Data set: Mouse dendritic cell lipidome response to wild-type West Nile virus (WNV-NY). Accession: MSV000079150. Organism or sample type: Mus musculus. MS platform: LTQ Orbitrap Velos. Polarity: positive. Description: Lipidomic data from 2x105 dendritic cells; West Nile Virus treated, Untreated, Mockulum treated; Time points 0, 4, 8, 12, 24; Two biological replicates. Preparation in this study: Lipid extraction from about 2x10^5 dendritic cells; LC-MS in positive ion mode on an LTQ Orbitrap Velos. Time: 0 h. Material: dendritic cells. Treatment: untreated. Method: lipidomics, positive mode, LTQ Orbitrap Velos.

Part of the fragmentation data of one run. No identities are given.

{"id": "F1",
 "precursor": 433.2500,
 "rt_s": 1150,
 "ms2": [[222.9969, 0.02], [244.9660, 0.02], [279.1044, 0.06], [321.0065, 0.13], [322.8870, 0.05], [375.2457, 0.04], [376.2386, 0.32], [377.1654, 1.00], [378.1649, 0.02]]}

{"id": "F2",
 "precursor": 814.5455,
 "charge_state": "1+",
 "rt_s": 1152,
 "ms2": [[182.2076, 0.12], [296.3534, 0.11], [325.2979, 0.18], [326.4062, 0.22], [375.1133, 0.11], [431.3157, 0.65], [434.2866, 0.13], [487.3696, 1.00], [490.4166, 0.12], [503.4905, 0.19], [697.5433, 0.11], [698.5477, 0.30], [749.4016, 0.22], [767.6313, 0.15], [770.6813, 0.14], [796.7557, 0.22], [797.6478, 0.20], [814.5493, 0.33]]}

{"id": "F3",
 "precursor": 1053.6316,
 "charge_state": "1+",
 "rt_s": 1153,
 "ms2": [[291.2399, 0.11], [375.1570, 0.07], [456.2520, 0.08], [464.4651, 0.05], [509.3171, 0.50], [567.4005, 1.00], [585.3877, 0.14], [605.4188, 0.08], [623.4186, 0.16], [734.4221, 0.09], [814.6831, 0.09], [994.1589, 0.15], [995.3965, 0.35], [997.5995, 0.12], [1009.7032, 0.24], [1023.6150, 0.07], [1036.4619, 0.86], [1037.1611, 0.13]]}

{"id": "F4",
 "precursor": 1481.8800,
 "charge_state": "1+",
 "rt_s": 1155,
 "ms2": [[939.8214, 0.06], [995.6504, 1.00], [1013.3580, 0.07], [1425.8193, 0.25], [1445.4280, 0.06]]}

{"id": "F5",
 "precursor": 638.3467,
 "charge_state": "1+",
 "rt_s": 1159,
 "ms2": [[147.1182, 0.02], [337.0266, 0.09], [338.0291, 0.04], [393.0902, 0.16], [394.0940, 0.13], [451.1705, 0.03], [469.1218, 0.02], [470.1247, 0.04], [525.1848, 0.11], [526.1882, 0.38], [581.2482, 0.15], [582.2515, 1.00]]}

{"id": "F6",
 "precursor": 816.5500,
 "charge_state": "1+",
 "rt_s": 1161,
 "ms2": [[265.8910, 0.79], [282.1472, 0.86], [365.7357, 0.77], [390.2724, 0.78], [431.2267, 1.00], [436.4898, 0.75], [449.3334, 0.78], [499.5684, 0.87], [781.3715, 0.84]]}

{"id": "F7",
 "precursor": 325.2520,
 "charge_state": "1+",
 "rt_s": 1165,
 "ms2": [[121.1305, 0.05], [138.1712, 0.04], [142.1283, 0.03], [152.1010, 0.06], [169.1214, 0.03], [217.2093, 0.04], [235.1556, 0.13], [253.1856, 0.88], [271.2430, 0.09], [272.2230, 0.03], [277.2646, 0.03], [289.2113, 0.23], [290.1830, 1.00], [290.8356, 0.03], [293.2318, 0.02], [294.1911, 0.34], [307.2391, 0.40], [308.2258, 0.06]]}

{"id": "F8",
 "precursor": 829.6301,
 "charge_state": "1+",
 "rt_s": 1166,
 "ms2": [[219.1546, 0.07], [309.1241, 0.04], [343.2330, 0.04], [344.2292, 0.05], [509.3485, 0.12], [518.4883, 0.03], [519.4618, 0.04], [531.2630, 0.61], [532.2813, 1.00], [550.3358, 0.04], [726.6005, 0.04], [766.0247, 0.04], [773.4768, 0.03], [783.6040, 0.03], [797.5330, 0.03], [811.5349, 0.05], [812.5830, 0.19], [813.6653, 0.03]]}

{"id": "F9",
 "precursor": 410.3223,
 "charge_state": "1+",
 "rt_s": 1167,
 "ms2": [[227.1090, 0.03], [283.1723, 0.17], [298.1959, 0.08], [339.2354, 0.73], [354.2590, 0.45], [395.2986, 1.00], [410.3219, 0.23]]}

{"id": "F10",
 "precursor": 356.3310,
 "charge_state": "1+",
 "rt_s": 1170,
 "ms2": [[91.0581, 0.04], [100.0655, 0.03], [224.2287, 0.03], [226.8707, 0.03], [267.0017, 0.05], [268.0008, 0.05], [285.0128, 0.39], [286.0128, 1.00], [287.0099, 0.12], [320.2592, 0.50]]}

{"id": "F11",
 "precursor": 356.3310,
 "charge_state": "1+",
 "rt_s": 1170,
 "ms2": [[264.2823, 0.03], [266.8734, 0.34], [268.0294, 0.56], [268.9791, 0.24], [269.9777, 0.05], [286.1149, 0.07], [287.0069, 0.03], [299.1971, 0.03], [300.2203, 0.15], [301.1668, 0.03], [320.2450, 1.00], [321.2887, 0.03], [325.9963, 0.06], [328.3015, 0.03], [338.3417, 0.16], [339.3423, 0.10], [340.2713, 0.04], [341.0476, 0.06]]}

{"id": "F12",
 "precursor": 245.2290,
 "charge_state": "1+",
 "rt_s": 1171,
 "ms2": [[81.0960, 0.06], [95.0739, 0.08], [105.0827, 0.10], [109.0772, 0.12], [119.1030, 0.17], [121.0943, 0.35], [133.0954, 0.48], [135.1140, 0.29], [137.1736, 0.09], [147.1209, 0.81], [149.1276, 0.52], [161.1344, 1.00], [163.1218, 0.54], [175.1564, 0.96], [177.2211, 0.08], [189.1237, 0.69], [203.1634, 0.35], [217.1700, 0.39]]}

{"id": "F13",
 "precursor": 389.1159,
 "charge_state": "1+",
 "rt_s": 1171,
 "ms2": [[119.0865, 0.32], [176.0177, 0.14], [215.0856, 0.26], [245.2294, 0.17], [273.0165, 0.14], [281.9658, 0.14], [291.8512, 0.13], [329.2137, 0.20], [331.1993, 0.15], [332.1356, 0.32], [333.1392, 1.00], [361.2399, 0.38], [375.1533, 0.25]]}

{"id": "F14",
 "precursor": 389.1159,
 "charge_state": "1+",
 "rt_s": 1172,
 "ms2": [[215.1160, 0.05], [219.1761, 0.07], [268.3253, 0.03], [271.1221, 0.09], [287.3005, 0.09], [297.1602, 0.23], [321.1559, 0.04], [329.0255, 0.19], [331.1736, 0.29], [332.1508, 0.38], [333.1338, 1.00], [343.3126, 0.16], [344.2913, 0.06], [353.2582, 0.07], [357.2379, 0.07], [361.2543, 0.22], [371.2137, 0.60], [372.2853, 0.13]]}

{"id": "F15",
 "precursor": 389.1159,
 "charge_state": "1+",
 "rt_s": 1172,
 "ms2": [[149.0648, 0.08], [215.1147, 0.07], [255.0831, 0.05], [271.1057, 0.15], [273.0986, 0.04], [287.1734, 0.07], [297.0016, 0.33], [329.1810, 0.19], [331.1687, 0.44], [332.1246, 0.52], [333.1472, 1.00], [343.3001, 0.15], [344.3273, 0.08], [357.2020, 0.11], [361.2503, 0.55], [370.2912, 0.08], [371.2676, 0.60], [372.2816, 0.14]]}

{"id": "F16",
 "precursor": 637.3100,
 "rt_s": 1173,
 "ms2": [[393.0900, 0.06], [525.1849, 0.21], [581.2487, 1.00], [637.3118, 0.35]]}

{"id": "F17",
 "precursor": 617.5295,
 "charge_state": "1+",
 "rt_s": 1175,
 "ms2": [[261.2705, 0.03], [291.2649, 0.03], [320.2675, 1.00], [335.3539, 0.04], [411.2413, 0.03], [491.3485, 0.05], [524.9417, 0.07], [525.5446, 0.05], [545.1919, 0.03], [559.5490, 0.08], [573.3382, 0.06], [582.5277, 0.03], [585.5337, 0.04], [599.4525, 0.15], [600.3951, 0.23], [601.4291, 0.05], [605.0859, 0.04], [608.6652, 0.04]]}

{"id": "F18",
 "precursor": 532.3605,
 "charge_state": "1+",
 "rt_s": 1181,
 "ms2": [[319.1119, 0.03], [375.1758, 0.97], [431.2386, 1.00], [487.3018, 0.43], [532.3609, 0.08]]}

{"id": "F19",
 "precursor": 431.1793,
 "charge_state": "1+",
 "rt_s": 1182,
 "ms2": [[215.0963, 0.04], [241.1538, 0.04], [243.0746, 0.03], [271.2115, 0.09], [279.0739, 0.05], [319.0655, 0.06], [335.1857, 0.27], [375.1734, 1.00]]}

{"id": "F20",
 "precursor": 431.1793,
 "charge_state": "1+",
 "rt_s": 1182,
 "ms2": [[215.1066, 0.04], [241.1965, 0.05], [243.0782, 0.02], [271.2124, 0.09], [279.1100, 0.05], [319.0387, 0.06], [335.1811, 0.29], [353.2693, 0.03], [375.1385, 1.00], [375.7917, 0.05]]}

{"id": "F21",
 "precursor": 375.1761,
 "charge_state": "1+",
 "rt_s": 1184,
 "ms2": [[223.0543, 0.02], [263.0497, 0.41], [319.1127, 1.00], [375.1760, 0.69]]}

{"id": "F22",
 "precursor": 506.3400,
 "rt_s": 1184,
 "ms2": [[163.0536, 0.07], [229.0054, 0.07], [236.2234, 0.03], [263.0390, 0.05], [284.0643, 0.04], [358.2395, 0.04], [375.1639, 0.18], [376.1803, 0.33], [377.1816, 0.53], [393.1252, 0.05], [394.1291, 0.10], [431.2245, 0.08], [432.2436, 0.27], [433.2452, 1.00], [435.1764, 0.06], [449.1878, 0.07], [450.1933, 0.50], [489.3081, 0.69]]}

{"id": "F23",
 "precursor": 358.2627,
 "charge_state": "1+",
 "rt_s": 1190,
 "ms2": [[116.0541, 1.00], [152.0154, 0.03], [211.9654, 0.02], [229.9752, 0.42], [239.9713, 0.04], [263.0410, 0.04], [283.0395, 0.04], [288.0110, 0.03]]}

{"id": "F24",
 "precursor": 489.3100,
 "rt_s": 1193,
 "ms2": [[376.1757, 0.06], [377.1865, 0.11], [431.2740, 0.03], [432.2537, 0.28], [433.2316, 1.00]]}

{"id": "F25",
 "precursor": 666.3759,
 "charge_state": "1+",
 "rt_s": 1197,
 "ms2": [[215.1450, 0.03], [223.0540, 0.03], [271.2082, 0.07], [279.1171, 0.09], [335.1801, 0.11], [433.1578, 0.04], [453.1271, 0.06], [509.1899, 0.40], [565.2531, 0.17], [621.3160, 1.00]]}

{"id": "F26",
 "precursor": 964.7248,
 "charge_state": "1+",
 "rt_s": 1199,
 "ms2": [[92.1117, 0.06], [93.9421, 0.07], [98.9926, 0.07], [99.0824, 0.07], [115.0765, 0.16], [117.0920, 1.00], [175.1350, 0.21], [196.7881, 0.07], [267.7319, 0.06], [393.9897, 0.07], [509.5000, 0.06], [533.0665, 0.07], [616.1721, 0.06], [717.6432, 0.07], [737.8179, 0.06], [738.3951, 0.07], [746.1181, 0.07], [801.0315, 0.07]]}

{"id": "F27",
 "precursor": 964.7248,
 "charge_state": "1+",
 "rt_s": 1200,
 "ms2": [[233.1488, 0.18], [291.1378, 0.08], [349.1837, 0.17], [407.4232, 0.12], [464.8233, 0.02], [465.4283, 0.11], [483.3861, 0.03], [523.4915, 0.09], [541.4667, 0.03], [581.4236, 0.08], [599.4619, 0.03], [639.4214, 0.07], [657.5443, 0.03], [697.6409, 0.02], [715.5128, 0.03], [755.8081, 0.03], [889.7996, 0.03], [947.6040, 1.00]]}

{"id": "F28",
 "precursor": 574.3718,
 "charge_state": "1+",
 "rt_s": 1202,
 "ms2": [[97.1021, 0.15], [125.0975, 0.27], [133.0880, 0.07], [142.1240, 0.93], [184.1748, 0.05], [251.0864, 0.05], [280.3322, 0.05], [291.2299, 0.05], [293.1273, 0.06], [321.0278, 0.06], [375.1763, 1.00], [377.0947, 0.59], [385.8205, 0.05], [415.1976, 0.05], [431.2394, 0.89], [433.1595, 0.19], [487.3001, 0.33], [550.7017, 0.06]]}

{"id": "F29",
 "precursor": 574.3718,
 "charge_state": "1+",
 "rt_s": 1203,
 "ms2": [[142.0547, 0.21], [291.2791, 0.10], [292.2315, 0.07], [335.3575, 0.09], [377.1017, 0.25], [403.2286, 0.14], [431.1966, 0.05], [433.1317, 0.98], [448.3504, 0.09], [485.5491, 0.06], [486.5265, 0.09], [487.3205, 0.97], [511.3681, 0.06], [516.5070, 0.11], [518.2668, 0.18], [529.3656, 1.00], [556.3909, 0.18], [557.3938, 0.18]]}

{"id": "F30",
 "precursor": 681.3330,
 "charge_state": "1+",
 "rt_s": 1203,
 "ms2": [[194.9630, 1.00], [537.4511, 0.02], [539.2637, 0.38], [569.6971, 0.02], [620.5163, 0.02], [623.4995, 0.03], [663.5922, 0.11], [664.5848, 0.54]]}

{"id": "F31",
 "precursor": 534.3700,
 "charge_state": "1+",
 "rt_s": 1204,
 "ms2": [[431.2291, 0.07], [432.2958, 0.23], [433.2610, 0.11], [487.5243, 0.14], [488.3672, 1.00], [489.2979, 0.52], [489.9162, 0.03]]}

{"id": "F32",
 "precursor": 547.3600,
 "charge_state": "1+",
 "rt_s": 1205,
 "ms2": [[90.0641, 0.23], [121.0661, 0.59], [122.0693, 0.21], [133.0873, 1.00], [134.0907, 0.20], [147.0820, 0.11], [165.0927, 0.37], [166.0959, 0.18], [177.1146, 0.18], [209.1189, 0.11], [247.2087, 0.31], [248.2117, 0.60], [261.1738, 0.06], [291.2349, 0.33], [292.2388, 0.51], [317.8046, 0.07], [441.1653, 0.07], [498.3690, 0.07]]}

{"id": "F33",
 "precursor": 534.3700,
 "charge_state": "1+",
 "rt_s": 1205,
 "ms2": [[431.2949, 0.06], [432.2823, 0.23], [433.2408, 0.11], [487.3705, 0.12], [488.3260, 1.00], [489.2971, 0.59], [489.9967, 0.03]]}

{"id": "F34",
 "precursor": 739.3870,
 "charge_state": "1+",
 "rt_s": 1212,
 "ms2": [[273.2307, 0.12], [338.6837, 0.13], [460.2674, 0.16], [487.3494, 0.72], [488.3475, 0.29], [521.3009, 0.15], [545.4182, 0.37], [580.9203, 0.22], [637.2755, 0.13], [676.3036, 0.17], [679.4905, 0.21], [695.3986, 0.13], [704.5679, 0.23], [719.7357, 0.21], [720.9022, 0.22], [721.6155, 0.52], [722.3979, 0.35], [739.3835, 1.00]]}

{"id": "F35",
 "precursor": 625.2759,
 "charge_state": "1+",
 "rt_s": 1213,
 "ms2": [[151.1133, 0.02], [165.1292, 0.08], [193.1242, 0.93], [321.0315, 0.03], [369.1864, 0.04], [377.0953, 0.19], [433.1583, 0.05], [437.1163, 0.02], [569.2122, 0.30], [625.2758, 1.00]]}

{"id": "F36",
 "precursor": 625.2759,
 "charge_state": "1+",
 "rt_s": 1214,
 "ms2": [[193.0899, 0.17], [369.3134, 0.04], [377.0847, 0.22], [433.1945, 0.06], [569.2871, 1.00], [570.2280, 0.04]]}

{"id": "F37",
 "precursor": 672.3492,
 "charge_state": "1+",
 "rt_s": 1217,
 "ms2": [[487.3784, 0.15], [502.4261, 0.11], [531.3223, 0.24], [545.4396, 0.09], [557.4719, 0.10], [577.2295, 0.33], [609.4771, 0.12], [612.5535, 0.11], [614.4148, 0.57], [616.4227, 0.21], [627.3570, 0.80], [630.3941, 0.12], [636.2209, 0.20], [637.2708, 0.70], [640.6023, 0.14], [654.5010, 1.00], [655.4713, 0.86], [664.6292, 0.12]]}

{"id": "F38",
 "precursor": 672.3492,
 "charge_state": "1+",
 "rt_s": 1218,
 "ms2": [[291.3592, 0.08], [309.3427, 0.09], [534.3111, 0.10], [547.2740, 0.09], [577.0959, 0.25], [589.0637, 0.10], [595.3207, 0.11], [609.8032, 0.14], [614.4381, 0.42], [616.2181, 0.16], [619.2232, 0.09], [626.3395, 0.15], [627.2831, 0.79], [636.3306, 0.09], [637.3349, 0.39], [654.3777, 1.00], [655.4070, 0.56], [665.7435, 0.15]]}

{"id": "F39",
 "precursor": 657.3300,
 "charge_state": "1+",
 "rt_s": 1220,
 "ms2": [[181.0279, 0.11], [283.1122, 0.08], [284.1159, 0.07], [313.1223, 0.18], [314.1266, 0.18], [315.1291, 0.06], [369.1859, 0.27], [370.1893, 0.38], [371.1922, 0.15], [488.1376, 0.08], [489.1385, 0.04], [543.1960, 0.24], [544.1995, 0.79], [545.2016, 0.60], [599.2591, 0.14], [600.2622, 1.00], [601.2651, 0.96], [657.3279, 0.44]]}

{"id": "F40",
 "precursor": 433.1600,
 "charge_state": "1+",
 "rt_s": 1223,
 "ms2": [[98.9852, 0.07], [147.1182, 0.09], [151.0170, 0.01], [161.1340, 0.01], [163.0168, 0.01], [181.0273, 0.01], [189.1655, 0.02], [208.9552, 0.01], [210.9520, 0.01], [215.1450, 0.02], [223.0540, 0.03], [226.9896, 0.01], [244.9997, 0.17], [279.1167, 0.02], [321.0319, 0.07], [377.0948, 0.11], [377.1825, 0.02], [433.1581, 1.00]]}

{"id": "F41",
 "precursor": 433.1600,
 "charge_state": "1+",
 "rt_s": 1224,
 "ms2": [[159.0675, 0.02], [215.2258, 0.04], [223.1284, 0.07], [227.0609, 0.02], [244.9837, 0.09], [271.2138, 0.02], [279.0720, 0.19], [321.0074, 0.34], [322.9337, 0.06], [335.2451, 0.07], [361.3253, 0.02], [376.2617, 0.14], [377.1690, 1.00], [415.4169, 0.07], [416.2931, 0.03]]}

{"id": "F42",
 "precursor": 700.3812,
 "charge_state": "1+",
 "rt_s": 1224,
 "ms2": [[103.0648, 0.03], [181.0274, 0.14], [228.9747, 0.03], [230.8211, 0.03], [283.1127, 0.12], [313.1230, 0.31], [317.2746, 0.04], [339.1807, 0.05], [342.3221, 0.03], [346.8200, 0.03], [369.1861, 0.53], [418.6544, 0.03], [432.5054, 0.04], [487.1329, 0.12], [543.1957, 0.99], [551.8932, 0.03], [599.2593, 1.00], [655.3228, 0.31]]}

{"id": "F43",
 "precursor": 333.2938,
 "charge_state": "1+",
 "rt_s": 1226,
 "ms2": [[119.0723, 0.53], [120.1569, 0.13], [159.1176, 0.14], [193.1087, 0.19], [212.1981, 0.49], [213.2654, 0.17], [214.2654, 0.16], [255.0729, 0.12], [257.3256, 0.11], [273.2501, 0.14], [277.1758, 0.30], [287.2536, 0.14], [291.2728, 0.13], [297.2845, 0.13], [305.3562, 0.26], [315.2367, 1.00], [316.3220, 0.57], [317.3540, 0.28]]}

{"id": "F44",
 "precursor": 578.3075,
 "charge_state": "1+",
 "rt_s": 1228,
 "ms2": [[207.1351, 0.12], [369.4193, 0.15], [387.0721, 0.10], [449.2534, 0.09], [459.4499, 0.11], [515.5820, 0.16], [518.5211, 0.14], [520.4399, 0.09], [522.3430, 0.19], [531.5778, 0.09], [533.3054, 0.26], [542.9332, 0.17], [543.5528, 0.19], [546.5598, 0.15], [550.8500, 0.10], [560.3885, 0.59], [561.3951, 1.00], [567.1131, 0.12]]}

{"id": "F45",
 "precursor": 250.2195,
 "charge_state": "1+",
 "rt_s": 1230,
 "ms2": [[109.1079, 0.19], [123.1496, 0.15], [137.1230, 0.07], [138.0517, 0.76], [154.1698, 0.16], [168.0763, 0.06], [173.0596, 0.11], [190.1797, 0.25], [193.1869, 0.22], [194.2491, 0.25], [202.0876, 0.13], [215.1772, 0.19], [218.1288, 0.13], [218.7576, 0.18], [222.1189, 0.08], [232.2126, 1.00], [233.2272, 0.61], [235.9119, 0.07]]}

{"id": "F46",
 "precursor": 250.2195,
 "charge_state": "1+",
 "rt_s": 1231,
 "ms2": [[81.0399, 0.06], [109.1144, 0.14], [120.1448, 0.08], [124.0740, 0.07], [131.0843, 0.06], [151.1761, 0.16], [172.1012, 0.05], [177.0494, 0.08], [179.1612, 0.11], [180.0386, 0.19], [183.1774, 0.07], [190.0657, 0.06], [205.1001, 0.08], [218.1508, 0.07], [222.1327, 0.47], [223.0553, 0.06], [232.2438, 1.00], [233.2367, 0.79]]}

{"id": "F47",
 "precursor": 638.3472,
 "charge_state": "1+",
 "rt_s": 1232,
 "ms2": [[337.0270, 0.04], [393.0902, 0.08], [394.0932, 0.07], [427.0788, 0.02], [470.1278, 0.02], [483.1407, 0.07], [525.1849, 0.09], [526.1882, 0.26], [581.2483, 0.14], [582.2515, 1.00]]}

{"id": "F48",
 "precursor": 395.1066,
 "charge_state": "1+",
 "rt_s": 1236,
 "ms2": [[164.9494, 0.22], [174.9547, 0.02], [297.1711, 0.07], [305.3407, 0.02], [323.2911, 0.09], [331.2060, 0.02], [339.0139, 1.00], [359.3522, 0.03], [363.2389, 0.03], [377.1987, 0.20], [378.1089, 0.04]]}

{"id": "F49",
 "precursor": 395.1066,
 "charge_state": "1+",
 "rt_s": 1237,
 "ms2": [[165.0963, 0.19], [175.0391, 0.03], [231.0706, 0.03], [297.2636, 0.04], [323.3101, 0.07], [331.2300, 0.03], [339.0380, 1.00], [359.4167, 0.04], [377.2603, 0.23]]}

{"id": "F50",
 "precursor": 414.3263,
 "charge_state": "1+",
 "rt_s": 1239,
 "ms2": [[109.1038, 0.20], [111.0452, 0.29], [116.0541, 0.75], [118.9206, 0.18], [128.0993, 0.18], [138.1363, 0.24], [172.1177, 0.58], [183.1368, 0.19], [228.7557, 0.18], [257.0713, 0.20], [266.7660, 0.20], [271.1577, 0.27], [301.1432, 0.43], [302.1476, 0.87], [316.7640, 0.21], [344.9781, 1.00], [345.7088, 0.19], [369.1305, 0.49]]}

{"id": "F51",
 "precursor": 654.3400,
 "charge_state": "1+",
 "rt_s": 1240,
 "ms2": [[181.0277, 0.04], [283.1114, 0.08], [313.1226, 0.21], [339.1713, 0.02], [369.1858, 0.41], [487.1339, 0.07], [543.1962, 0.81], [599.2589, 1.00]]}

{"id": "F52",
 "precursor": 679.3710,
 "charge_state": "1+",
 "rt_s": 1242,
 "ms2": [[411.1704, 0.03], [433.2571, 0.09], [451.2946, 0.04], [471.7669, 0.03], [483.1135, 0.11], [537.3828, 0.04], [539.4986, 0.06], [567.2557, 0.03], [591.4814, 0.05], [593.3059, 0.07], [604.6788, 0.03], [620.6503, 0.06], [621.5134, 0.32], [624.3974, 0.08], [662.5163, 0.13], [663.4611, 1.00], [664.1530, 0.09], [669.2272, 0.07]]}

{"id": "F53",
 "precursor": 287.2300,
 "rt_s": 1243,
 "ms2": [[97.0059, 0.05], [98.9852, 0.03], [111.0216, 0.03], [125.0011, 0.04], [160.9782, 0.04], [162.9751, 0.02], [177.0693, 1.00], [224.9678, 0.04], [244.2660, 0.02], [245.2697, 0.03], [269.1923, 0.03]]}

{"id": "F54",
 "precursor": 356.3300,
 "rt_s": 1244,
 "ms2": [[95.0866, 0.14], [97.1018, 0.14], [109.1020, 0.09], [123.1177, 0.10], [155.1442, 0.23], [156.1476, 0.24], [189.1620, 0.09], [212.9327, 0.08], [221.9237, 0.09], [246.2315, 0.15], [254.2583, 0.23], [264.2449, 0.20], [282.2520, 0.17], [285.0128, 0.40], [286.0126, 1.00], [320.2589, 0.59], [326.0460, 0.22], [340.2713, 0.12]]}

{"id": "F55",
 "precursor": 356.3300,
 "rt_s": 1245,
 "ms2": [[199.2098, 0.13], [246.2176, 0.24], [264.2703, 0.67], [267.1157, 0.24], [268.1278, 0.46], [269.1702, 0.20], [281.2805, 0.30], [282.2414, 0.99], [296.2541, 0.29], [300.2788, 0.14], [311.3233, 0.45], [320.2520, 0.66], [324.2869, 0.13], [326.0710, 0.19], [328.3612, 0.12], [338.3726, 0.94], [339.2065, 1.00], [340.2885, 0.37]]}

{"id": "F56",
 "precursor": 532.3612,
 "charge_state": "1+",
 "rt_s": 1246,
 "ms2": [[319.1119, 0.03], [375.1759, 0.96], [431.2389, 1.00], [487.3020, 0.43], [532.3607, 0.08]]}

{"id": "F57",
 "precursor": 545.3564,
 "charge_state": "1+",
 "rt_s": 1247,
 "ms2": [[220.0908, 0.13], [233.0337, 0.16], [248.2430, 0.11], [249.1788, 0.19], [250.2202, 0.21], [279.0141, 0.20], [317.0248, 0.11], [318.3794, 0.31], [419.2544, 0.34], [428.3289, 0.11], [429.3436, 0.13], [439.4282, 0.23], [472.3399, 0.12], [473.4445, 0.23], [489.2709, 1.00], [491.7095, 0.31], [500.3705, 0.55], [527.4612, 0.26]]}

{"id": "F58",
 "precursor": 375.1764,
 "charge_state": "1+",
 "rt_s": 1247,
 "ms2": [[263.0496, 0.40], [319.1125, 1.00], [375.1759, 0.66]]}

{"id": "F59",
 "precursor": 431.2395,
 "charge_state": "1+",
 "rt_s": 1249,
 "ms2": [[98.9853, 0.28], [208.9553, 0.07], [210.9519, 0.03], [263.0494, 0.08], [319.1124, 0.47], [361.0304, 0.02], [375.1759, 1.00], [395.2794, 0.02]]}

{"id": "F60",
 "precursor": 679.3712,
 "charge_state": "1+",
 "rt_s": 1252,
 "ms2": [[335.2523, 0.02], [336.1987, 0.02], [451.2511, 0.05], [579.4594, 0.03], [617.6616, 0.03], [619.5970, 0.03], [621.3764, 0.08], [623.2838, 0.02], [643.5201, 0.04], [648.5663, 0.02], [661.3865, 0.14], [662.5148, 1.00]]}

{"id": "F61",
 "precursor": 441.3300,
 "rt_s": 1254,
 "ms2": [[93.0708, 0.02], [111.0452, 0.05], [121.0660, 0.89], [129.0560, 0.02], [133.0873, 1.00], [147.0819, 0.15], [149.0975, 0.04], [163.1134, 0.02], [165.0927, 0.93], [177.1139, 0.16], [209.1194, 0.36], [227.1300, 0.10], [233.1560, 0.14], [247.2082, 0.46], [266.0556, 0.02], [271.1570, 0.08], [291.2350, 0.54], [315.1834, 0.64]]}

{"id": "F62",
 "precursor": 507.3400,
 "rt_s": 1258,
 "ms2": [[255.2455, 0.01], [267.1479, 0.01], [366.2133, 0.02], [447.4587, 0.01], [449.2897, 0.02], [451.1664, 0.01], [453.5078, 0.01], [463.2908, 0.01], [488.3628, 0.01], [489.3722, 0.03], [490.3835, 0.11], [491.3138, 0.01], [498.8508, 0.02], [507.3328, 1.00]]}

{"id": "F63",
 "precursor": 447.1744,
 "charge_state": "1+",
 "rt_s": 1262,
 "ms2": [[159.0343, 0.04], [177.0512, 0.04], [187.0694, 0.02], [215.1087, 0.12], [223.0298, 0.13], [241.1322, 0.06], [258.9726, 0.19], [271.1749, 0.15], [279.1033, 0.28], [335.1199, 0.82], [391.0992, 1.00], [429.2817, 0.04]]}

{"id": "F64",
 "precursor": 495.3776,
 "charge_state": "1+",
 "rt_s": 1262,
 "ms2": [[267.1662, 0.39], [285.1768, 1.00], [303.1878, 0.18]]}

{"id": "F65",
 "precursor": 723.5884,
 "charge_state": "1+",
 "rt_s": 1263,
 "ms2": [[130.9217, 0.18], [132.8738, 0.18], [194.1165, 0.17], [213.1260, 0.42], [250.0706, 0.18], [294.7426, 0.19], [314.2386, 0.19], [418.2333, 0.43], [438.3452, 0.20], [447.5281, 0.18], [518.3688, 0.19], [531.9274, 0.21], [532.2824, 0.29], [533.2858, 1.00], [603.1303, 0.20], [665.0648, 0.20], [667.2886, 0.28], [671.4238, 0.19]]}

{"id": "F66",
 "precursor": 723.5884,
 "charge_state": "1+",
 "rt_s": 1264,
 "ms2": [[495.4042, 1.00], [496.0968, 0.03], [533.3464, 0.04], [667.4860, 0.02], [705.5066, 0.04], [706.5033, 0.13]]}

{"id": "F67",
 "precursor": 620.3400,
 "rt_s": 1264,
 "ms2": [[147.1184, 0.12], [164.0078, 0.02], [189.1653, 0.06], [239.0493, 0.03], [244.1462, 0.11], [245.0006, 0.10], [295.1132, 0.04], [300.1618, 0.02], [321.0326, 0.04], [377.0951, 0.12], [381.1671, 0.03], [382.1771, 0.02], [386.1729, 0.05], [398.1725, 0.14], [433.1583, 1.00], [509.1866, 0.04], [564.2723, 0.05], [620.3358, 0.86]]}

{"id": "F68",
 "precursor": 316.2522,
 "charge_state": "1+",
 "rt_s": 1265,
 "ms2": [[88.0848, 0.07], [106.1027, 0.02], [117.0962, 0.04], [133.1668, 0.08], [134.1053, 0.04], [165.1424, 0.06], [166.1187, 0.07], [209.1697, 0.08], [210.0793, 0.15], [227.1916, 0.03], [242.8867, 0.03], [246.1574, 0.03], [255.3084, 0.18], [260.2367, 0.03], [270.1901, 0.05], [298.3416, 0.20], [299.2354, 1.00], [307.2933, 0.09]]}

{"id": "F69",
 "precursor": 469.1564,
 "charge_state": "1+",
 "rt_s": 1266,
 "ms2": [[241.1615, 0.11], [281.2591, 0.06], [319.0810, 0.11], [339.1488, 0.05], [375.1631, 0.91], [397.2767, 0.08], [405.2540, 0.09], [409.3114, 0.09], [413.1165, 1.00], [423.3370, 0.13], [425.4039, 0.08], [427.0654, 0.12], [433.4730, 0.09], [437.4362, 0.08], [441.4595, 0.06], [450.3777, 0.11], [451.3322, 0.68], [452.2401, 0.19]]}

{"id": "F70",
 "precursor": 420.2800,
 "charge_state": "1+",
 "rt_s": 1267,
 "ms2": [[419.0587, 0.01], [419.0858, 0.01], [419.1114, 0.01], [419.1369, 0.01], [419.1634, 0.01], [419.1890, 0.01], [419.2812, 1.00], [419.3971, 0.26], [419.4743, 0.01], [420.2847, 0.43], [420.3994, 0.05]]}

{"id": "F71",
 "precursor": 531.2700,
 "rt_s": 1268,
 "ms2": [[240.0409, 0.05], [252.0781, 0.04], [291.2916, 0.04], [292.2645, 0.08], [302.1528, 0.05], [303.2044, 0.02], [359.1614, 0.21], [360.2966, 0.06], [389.2932, 0.06], [390.3254, 0.14], [443.3605, 0.02], [485.3644, 1.00], [486.3626, 0.45], [487.3751, 0.02], [512.3657, 0.04], [513.3725, 0.13], [514.4002, 0.07]]}

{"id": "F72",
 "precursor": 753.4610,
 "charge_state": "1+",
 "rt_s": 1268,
 "ms2": [[525.2490, 0.11], [543.2601, 0.52], [561.2705, 0.25], [579.2813, 0.02], [697.3974, 0.08], [753.4605, 1.00]]}

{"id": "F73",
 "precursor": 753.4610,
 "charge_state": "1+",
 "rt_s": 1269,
 "ms2": [[525.2808, 1.00], [526.2000, 0.03], [543.2140, 0.06], [697.4679, 0.16], [753.4618, 0.64]]}

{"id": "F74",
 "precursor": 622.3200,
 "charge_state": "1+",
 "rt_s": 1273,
 "ms2": [[241.1561, 0.06], [242.1418, 0.07], [271.2063, 0.09], [272.2027, 0.11], [279.1225, 0.05], [280.1050, 0.03], [335.1697, 0.10], [336.1881, 0.14], [351.1820, 0.03], [377.0861, 0.06], [433.1863, 0.41], [434.1810, 0.14], [453.1521, 0.05], [454.1557, 0.04], [509.2524, 0.19], [510.2510, 0.41], [565.3331, 0.27], [566.3115, 1.00]]}
